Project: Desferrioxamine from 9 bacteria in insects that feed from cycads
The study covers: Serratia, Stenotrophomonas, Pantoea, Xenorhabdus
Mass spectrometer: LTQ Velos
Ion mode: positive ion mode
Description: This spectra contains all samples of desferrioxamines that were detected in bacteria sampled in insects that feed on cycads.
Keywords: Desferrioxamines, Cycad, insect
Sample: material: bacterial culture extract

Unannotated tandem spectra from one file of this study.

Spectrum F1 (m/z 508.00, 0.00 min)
• [208.976,4]
• [226.998,15]
• [340.115,3]
• [391.110,40]
• [401.075,2]
• [419.077,100]
• [437.078,15]
• [462.080,6]
• [490.052,32]

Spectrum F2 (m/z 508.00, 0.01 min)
• [208.976,4]
• [227.000,15]
• [340.095,3]
• [391.106,40]
• [401.075,2]
• [419.076,100]
• [437.078,15]
• [462.079,6]
• [490.052,32]

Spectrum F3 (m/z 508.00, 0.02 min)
• [208.978,4]
• [226.998,15]
• [340.093,3]
• [391.105,40]
• [401.075,2]
• [419.076,100]
• [437.077,15]
• [462.077,6]
• [490.051,32]

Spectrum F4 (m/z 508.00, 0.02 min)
• [208.977,4]
• [226.998,15]
• [340.111,3]
• [391.105,40]
• [401.076,2]
• [419.076,100]
• [437.078,15]
• [462.078,6]
• [490.050,32]

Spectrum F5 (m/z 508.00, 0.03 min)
• [208.975,4]
• [226.998,15]
• [340.110,3]
• [391.103,40]
• [401.075,2]
• [419.075,100]
• [437.078,15]
• [462.077,6]
• [490.049,32]

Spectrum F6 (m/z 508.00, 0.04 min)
• [208.975,4]
• [226.996,15]
• [340.111,3]
• [391.103,40]
• [401.072,2]
• [419.076,100]
• [437.078,15]
• [462.078,6]
• [490.049,32]

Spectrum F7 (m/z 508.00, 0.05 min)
• [208.975,4]
• [226.996,14]
• [340.111,3]
• [391.102,38]
• [419.083,100]
• [437.075,14]
• [462.076,6]
• [490.047,31]

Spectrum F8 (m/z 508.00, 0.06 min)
• [208.979,4]
• [227.000,14]
• [340.115,3]
• [391.106,37]
• [419.100,100]
• [437.080,14]
• [462.082,5]
• [490.049,30]

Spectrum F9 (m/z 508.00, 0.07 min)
• [208.988,4]
• [227.008,13]
• [340.125,3]
• [391.119,36]
• [419.128,100]
• [437.086,13]
• [462.089,5]
• [490.055,28]

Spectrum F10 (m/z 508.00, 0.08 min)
• [208.993,3]
• [227.014,13]
• [340.137,3]
• [391.123,35]
• [419.145,100]
• [437.086,13]
• [462.094,5]
• [490.057,27]

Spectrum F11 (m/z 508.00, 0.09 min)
• [208.992,4]
• [227.013,13]
• [340.137,3]
• [391.122,35]
• [419.141,100]
• [437.087,13]
• [462.092,5]
• [490.056,27]

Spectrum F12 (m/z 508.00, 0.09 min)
• [208.991,4]
• [227.012,13]
• [340.137,3]
• [391.122,35]
• [419.140,100]
• [437.088,13]
• [462.092,5]
• [490.056,28]
